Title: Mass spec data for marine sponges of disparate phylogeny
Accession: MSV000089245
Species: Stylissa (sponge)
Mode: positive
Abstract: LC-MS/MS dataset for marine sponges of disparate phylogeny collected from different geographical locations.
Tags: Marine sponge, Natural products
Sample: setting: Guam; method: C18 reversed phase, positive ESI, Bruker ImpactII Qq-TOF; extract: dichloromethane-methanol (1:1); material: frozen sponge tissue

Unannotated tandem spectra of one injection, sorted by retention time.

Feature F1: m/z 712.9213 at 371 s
712.923:100 710.925:90 445.056:31 443.058:20 433.056:57 431.058:46 416.029:13 326.007:23 324.009:20 137.082:27

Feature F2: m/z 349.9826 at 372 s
349.984:28 303.168:19 253.845:30 251.847:66 249.849:34 231.135:19 173.937:94 171.939:100 148.086:22 122.071:53

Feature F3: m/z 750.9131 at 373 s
750.915:98 748.917:66 734.903:35 732.905:74 730.906:62 429.060:39 370.012:98 368.013:100 358.012:42 356.014:37

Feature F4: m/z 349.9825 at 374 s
349.984:29 303.167:21 253.845:33 251.847:66 249.849:34 231.134:21 173.936:100 171.938:99 148.086:22 122.071:52

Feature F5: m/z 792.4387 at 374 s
792.439:100 469.219:18 441.223:16 400.161:18 322.150:31 304.140:18 285.135:9 211.144:13 138.065:7 110.071:35

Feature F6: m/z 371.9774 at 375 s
356.013:12 277.096:8 253.845:12 251.847:92 249.849:100 223.852:10 221.854:11 185.082:7 171.939:10 130.065:9

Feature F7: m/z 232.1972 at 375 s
232.197:100 224.197:3 223.192:43 210.185:7 209.195:16 208.205:6 196.169:4 195.179:4 194.190:5 96.081:7

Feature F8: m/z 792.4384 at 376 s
792.440:100 469.218:19 441.223:17 400.161:21 322.150:30 304.140:19 285.134:8 211.143:14 183.148:7 110.071:31

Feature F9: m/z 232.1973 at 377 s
232.197:100 230.200:3 223.192:41 210.185:6 209.195:15 208.205:5 196.169:3 195.179:3 194.189:4 96.080:6

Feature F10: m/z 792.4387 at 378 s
792.440:100 469.218:20 441.224:16 400.161:22 322.150:35 304.140:18 285.134:9 211.144:16 138.066:9 110.071:32

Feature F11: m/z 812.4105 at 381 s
812.413:100 699.330:12 536.266:20 460.268:10 432.171:14 414.157:9 405.224:22 377.229:13 269.107:17 110.071:30

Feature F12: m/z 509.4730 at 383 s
509.474:45 488.480:37 487.480:43 245.150:36 239.103:33 152.027:43 144.102:60 141.047:52 137.082:100 120.055:41

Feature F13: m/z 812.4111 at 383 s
812.412:100 699.329:10 536.265:21 460.266:12 432.170:13 414.160:8 405.224:22 377.229:14 269.106:20 110.071:29

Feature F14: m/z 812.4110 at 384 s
812.412:100 699.329:11 536.265:17 460.266:8 432.169:14 405.225:24 377.230:14 269.106:21 155.082:7 110.071:27

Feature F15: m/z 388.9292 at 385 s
258.146:14 254.996:14 253.845:48 251.847:100 249.849:51 241.119:27 229.119:36 199.097:11 122.071:9 121.063:17

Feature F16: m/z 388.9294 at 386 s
258.146:15 254.996:26 253.845:48 251.847:100 249.849:51 241.119:37 229.119:38 217.119:16 199.098:15 121.063:23

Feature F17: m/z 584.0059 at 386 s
584.007:100 582.009:47 395.065:11 393.067:13 248.114:17 222.134:67 205.108:62 193.108:71 171.939:15 122.071:29

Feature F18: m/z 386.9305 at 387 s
258.146:15 254.996:28 253.997:16 253.845:35 251.847:100 249.849:56 241.119:38 229.119:36 217.119:16 121.063:24

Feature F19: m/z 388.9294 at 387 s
258.146:15 254.996:26 253.845:50 251.847:100 249.849:52 241.119:41 229.119:37 217.119:17 199.097:16 121.063:28

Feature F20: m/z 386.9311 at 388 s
258.146:16 254.997:29 253.998:16 253.845:41 251.847:100 249.849:54 241.119:38 229.119:32 217.119:16 121.063:27

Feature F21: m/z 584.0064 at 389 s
584.008:100 582.010:41 395.065:12 248.114:20 222.135:70 205.108:63 193.108:79 173.937:14 171.939:14 122.071:30

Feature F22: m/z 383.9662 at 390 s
253.997:14 253.845:42 251.847:100 249.849:74 245.114:12 241.119:12 229.119:16 173.937:53 171.939:61 146.071:10

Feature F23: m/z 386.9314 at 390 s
254.997:30 253.997:19 253.845:39 251.847:100 249.849:52 241.119:38 229.119:35 217.119:17 173.937:18 121.063:26

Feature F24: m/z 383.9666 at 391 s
253.997:16 253.845:38 251.847:100 249.849:77 245.114:13 241.119:14 229.119:19 173.937:60 171.939:64 121.063:11

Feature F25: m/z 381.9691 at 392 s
262.141:6 253.845:38 251.847:100 249.849:58 245.114:12 229.119:13 223.852:10 173.937:51 171.939:70 146.070:9

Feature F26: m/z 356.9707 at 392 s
274.141:23 257.114:43 253.845:44 251.847:88 249.849:43 215.092:48 189.112:17 173.937:100 171.938:98 129.061:17

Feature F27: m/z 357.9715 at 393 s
274.141:22 257.114:41 253.845:45 251.847:84 249.849:34 215.093:50 189.113:24 173.936:100 171.939:94 129.060:21

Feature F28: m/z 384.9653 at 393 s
254.997:17 253.997:19 253.845:34 251.847:100 249.849:75 241.120:23 229.119:25 173.937:37 171.939:38 121.063:18

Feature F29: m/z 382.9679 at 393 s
262.141:7 253.845:36 251.847:100 249.849:59 245.114:10 229.119:12 223.852:10 173.937:52 171.939:68 146.071:7

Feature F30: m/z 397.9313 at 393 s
310.884:11 268.874:17 253.845:46 251.847:100 249.849:43 241.119:12 229.119:24 217.119:30 175.097:13 122.071:17

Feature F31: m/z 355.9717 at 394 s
274.141:21 257.114:37 253.845:29 251.847:80 249.849:43 215.092:46 189.113:19 173.937:77 171.939:100 129.060:17

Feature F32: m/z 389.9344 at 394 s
389.938:17 283.151:46 253.846:47 251.847:100 249.849:46 241.119:17 229.119:14 207.098:29 177.088:76 122.071:26

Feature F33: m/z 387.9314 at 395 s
283.151:35 254.997:12 253.845:40 251.847:100 249.849:56 241.119:16 229.119:14 207.098:20 177.088:50 122.071:22

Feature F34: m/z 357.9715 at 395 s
283.151:44 257.114:31 253.845:35 251.847:72 249.849:36 215.093:45 207.098:83 177.088:100 173.937:78 171.939:87

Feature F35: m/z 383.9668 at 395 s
256.130:14 253.997:11 253.845:36 251.847:100 249.850:96 239.104:11 229.119:19 223.853:11 173.937:51 171.939:60

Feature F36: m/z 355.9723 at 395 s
274.140:23 257.114:38 253.845:28 251.847:76 249.849:40 215.092:44 207.098:41 177.088:53 173.937:82 171.939:100

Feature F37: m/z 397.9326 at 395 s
268.874:15 253.845:47 251.847:100 249.850:45 241.119:14 229.119:18 223.852:8 217.119:34 175.097:11 122.071:14

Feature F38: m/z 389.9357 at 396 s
389.938:12 359.203:17 283.151:64 253.845:34 251.847:69 249.849:31 231.135:10 207.098:42 177.088:100 122.071:21

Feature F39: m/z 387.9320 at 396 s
283.151:45 253.845:39 251.847:100 249.849:54 241.119:12 231.135:13 207.098:27 177.088:60 152.087:13 122.071:25

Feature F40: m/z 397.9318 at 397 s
268.874:10 253.845:51 251.847:100 249.849:46 245.114:7 241.119:8 229.119:9 223.852:8 217.119:14 122.071:11

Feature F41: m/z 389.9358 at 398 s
389.938:14 359.203:17 283.151:63 253.845:38 251.847:76 249.849:36 231.135:11 207.098:41 177.088:100 122.071:23

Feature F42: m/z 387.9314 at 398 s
359.203:11 283.151:40 253.845:38 251.847:100 249.849:54 231.134:13 207.098:23 177.088:55 139.097:11 122.071:26

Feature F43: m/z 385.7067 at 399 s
256.130:18 253.845:25 251.847:100 249.849:88 241.119:13 239.104:20 231.135:10 229.119:11 223.853:10 122.071:18

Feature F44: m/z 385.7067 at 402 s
256.130:27 253.846:22 251.847:100 249.849:77 241.119:16 239.104:28 229.119:12 227.103:9 122.071:14 121.063:9

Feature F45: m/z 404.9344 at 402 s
268.874:10 253.845:46 251.847:100 249.849:51 241.119:8 173.937:14 171.938:11 138.065:15 137.082:23 121.063:22

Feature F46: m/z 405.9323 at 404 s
268.874:10 253.845:50 251.847:100 249.849:49 241.119:9 173.937:12 138.065:15 137.082:15 122.070:10 121.063:17

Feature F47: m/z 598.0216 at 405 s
598.023:100 596.025:49 393.067:12 254.161:13 248.114:19 222.135:63 205.108:70 193.108:73 171.939:12 122.071:27

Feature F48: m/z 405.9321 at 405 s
268.875:10 253.846:49 251.847:100 249.850:47 239.104:9 173.936:16 138.066:20 137.082:18 122.071:10 121.063:20

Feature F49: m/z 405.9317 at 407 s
268.874:11 256.129:10 253.845:46 251.847:100 249.849:55 223.852:10 173.937:9 138.065:14 137.081:12 121.063:13

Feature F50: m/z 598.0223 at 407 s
598.022:100 596.024:46 393.067:11 254.161:12 248.114:17 222.134:66 205.108:60 193.108:69 173.936:12 122.071:29

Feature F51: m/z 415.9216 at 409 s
268.874:7 262.994:8 253.845:48 251.847:100 249.849:45 245.114:7 229.119:17 223.852:7 216.076:11 215.093:7

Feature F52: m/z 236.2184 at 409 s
236.218:37 230.200:100 227.213:24 216.203:33 208.205:14 202.187:7 196.169:11 194.189:7 96.080:13 95.085:9

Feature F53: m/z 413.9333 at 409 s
405.933:8 268.873:9 262.993:7 253.845:41 251.847:100 249.849:53 245.114:8 229.119:13 216.076:11 186.066:6

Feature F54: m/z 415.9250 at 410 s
405.932:7 268.874:9 253.845:47 252.851:6 251.847:100 249.849:46 245.114:8 229.120:15 216.076:10 215.093:6

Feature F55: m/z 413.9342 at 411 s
405.933:7 268.874:9 253.845:42 251.847:100 249.849:50 245.114:8 229.120:16 223.852:7 216.077:11 186.066:8

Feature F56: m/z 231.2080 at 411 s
231.208:100 224.199:2 223.192:6 222.221:2 210.185:3 208.205:2 194.190:2 96.081:3

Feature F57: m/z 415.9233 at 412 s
405.932:7 268.874:10 262.993:8 253.845:50 252.851:7 251.847:100 249.849:44 245.114:7 229.120:18 216.077:12

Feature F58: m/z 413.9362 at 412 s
405.933:8 268.874:9 262.994:7 253.845:40 251.847:100 249.849:54 229.119:13 223.852:7 216.077:11 215.093:8

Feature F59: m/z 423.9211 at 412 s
262.141:7 253.845:47 252.850:6 251.847:100 249.849:46 245.114:11 223.852:7 173.936:6 171.939:8 134.071:6

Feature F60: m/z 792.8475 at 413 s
792.849:40 790.851:25 524.982:21 274.141:30 257.114:58 245.114:18 232.119:16 215.092:100 203.093:20 198.066:13

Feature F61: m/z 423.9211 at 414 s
262.141:7 253.845:48 252.850:6 251.847:100 249.849:47 245.115:12 229.120:9 223.852:7 146.070:5 134.071:5

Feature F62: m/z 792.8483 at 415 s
792.849:36 790.850:20 524.982:23 274.141:30 257.114:54 245.115:18 232.119:14 215.092:100 203.092:24 189.113:13

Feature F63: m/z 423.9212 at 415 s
262.140:9 253.846:46 252.850:5 251.847:100 249.849:49 245.114:12 229.119:11 223.852:7 173.937:6 146.071:5

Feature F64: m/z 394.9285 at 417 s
274.141:16 268.874:15 257.114:25 253.846:32 251.848:100 249.849:54 215.092:26 203.093:10 189.113:12 129.060:13

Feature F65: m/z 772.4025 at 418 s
772.407:28 754.433:44 753.430:100 396.693:32 396.192:81 344.197:18 311.171:28 274.141:20 257.114:25 215.092:35

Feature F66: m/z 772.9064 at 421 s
772.913:26 754.431:22 753.429:59 397.194:9 396.693:39 396.192:100 344.197:12 311.171:18 257.114:10 215.092:18

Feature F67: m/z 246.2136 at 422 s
246.214:100 237.208:24 226.181:5 223.211:12 208.206:11 199.148:6 196.169:7 147.080:8 133.101:7

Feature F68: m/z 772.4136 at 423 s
772.421:100 754.434:34 753.429:79 396.693:55 396.193:99 311.171:40

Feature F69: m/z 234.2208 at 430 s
234.221:100 81.070:5

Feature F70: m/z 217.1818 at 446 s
217.182:100 196.160:4 190.160:4 129.069:4 117.069:6 105.070:6 93.070:4 91.054:12 81.070:8 79.054:7

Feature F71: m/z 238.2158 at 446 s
238.216:100 236.236:26

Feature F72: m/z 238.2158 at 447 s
238.216:100 236.236:23

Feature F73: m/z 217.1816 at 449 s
217.182:100 196.160:6 183.150:5 119.085:5 117.070:7 105.070:7 93.070:6 91.054:14 81.070:8 79.054:7

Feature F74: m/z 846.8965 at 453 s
846.899:42 829.469:50 828.465:100 827.411:27 618.328:16 471.262:29 434.209:19 433.709:36 433.683:39 433.182:98

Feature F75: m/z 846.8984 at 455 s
846.900:51 829.470:56 828.466:100 827.410:26 471.260:32 434.210:24 433.707:50 433.684:51 433.181:86 261.123:16

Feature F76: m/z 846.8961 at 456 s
846.900:47 830.474:16 829.469:53 828.466:100 827.411:25 471.261:27 434.210:27 433.708:57 433.684:48 433.181:98

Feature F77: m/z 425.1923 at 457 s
425.193:30 262.994:22 253.845:45 251.847:100 249.849:40 245.114:21 186.065:21 173.937:21 171.939:20 130.065:22

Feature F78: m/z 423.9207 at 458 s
268.874:17 262.994:18 253.846:45 251.847:100 249.849:54 245.114:19 215.093:13 186.066:21 173.937:17 171.939:19

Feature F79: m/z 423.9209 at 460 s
268.874:16 262.994:25 253.846:50 251.847:100 249.849:56 245.114:18 234.043:14 186.066:18 173.937:17 171.939:14

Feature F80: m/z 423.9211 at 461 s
268.874:20 262.995:20 253.845:46 251.847:100 249.849:52 245.114:15 215.091:15 186.066:18 173.937:19 171.939:21

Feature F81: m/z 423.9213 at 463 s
268.874:20 262.994:22 253.845:54 251.847:100 249.849:57 245.114:19 215.093:16 186.066:19 173.937:23 171.939:23

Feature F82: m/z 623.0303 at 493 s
623.033:100 558.018:26 540.007:70 477.989:42 475.996:26 455.987:18 415.972:22 413.977:19 393.970:23 173.936:15

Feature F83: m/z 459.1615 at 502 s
459.163:100 173.937:8 171.939:10

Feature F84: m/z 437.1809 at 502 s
437.181:100 309.133:12 237.076:17 194.052:5 193.049:35 173.937:8 171.938:9 155.070:10 149.023:37 111.044:10

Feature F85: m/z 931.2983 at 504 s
496.130:3 495.127:12 461.169:4 460.166:23 459.163:100

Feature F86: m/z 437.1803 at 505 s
437.181:100 309.134:12 237.075:17 194.052:8 193.049:42 173.937:11 171.938:10 155.070:11 149.023:36 111.044:12

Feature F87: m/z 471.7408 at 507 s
471.742:100 450.732:5 450.231:17 449.730:26 435.732:6 429.120:9 403.103:5 193.049:7 149.024:6 130.065:9

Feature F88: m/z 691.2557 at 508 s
691.258:100 472.744:4 472.244:9 471.742:14 449.729:8

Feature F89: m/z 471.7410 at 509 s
471.742:100 450.732:7 450.230:22 449.729:39 435.731:11 429.119:8 407.219:5 193.050:7 149.023:6 130.065:12

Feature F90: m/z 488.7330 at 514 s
488.734:100 467.724:7 467.223:19 466.720:31 402.191:5 130.065:11

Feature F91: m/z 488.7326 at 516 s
488.733:100 467.725:5 467.222:19 466.721:35 452.722:6 130.065:10

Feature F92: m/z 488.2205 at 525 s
488.221:24 486.223:23 406.296:6 173.937:4 137.063:5 136.061:100

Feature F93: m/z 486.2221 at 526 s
486.221:29 173.936:5 171.938:5 137.064:5 136.061:100

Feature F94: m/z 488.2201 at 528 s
488.221:22 486.223:21 406.297:4 171.939:4 137.064:4 136.061:100

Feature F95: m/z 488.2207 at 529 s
488.222:20 486.224:16 406.296:6 173.937:6 171.939:5 136.061:100

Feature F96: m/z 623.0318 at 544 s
623.033:100 558.016:32 540.007:97 477.991:43 475.993:29 455.988:25 415.973:17 413.975:21 393.971:35 331.955:20

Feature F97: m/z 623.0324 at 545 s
623.033:100 558.017:25 540.007:76 477.988:39 475.993:22 455.987:24 415.973:16 413.978:22 393.971:33 331.953:15

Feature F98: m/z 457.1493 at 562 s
457.150:96 413.124:14 403.102:22 385.091:8 221.080:9 203.070:9 193.049:48 173.937:8 150.025:9 149.023:100

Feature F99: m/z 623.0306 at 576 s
623.032:100 558.017:28 540.006:79 477.989:42 475.993:29 455.989:22 415.973:24 413.977:21 393.970:28 331.952:16

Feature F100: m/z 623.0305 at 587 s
623.032:100 558.017:27 540.004:73 477.989:37 475.992:26 455.987:19 413.979:15 393.970:26 331.952:20
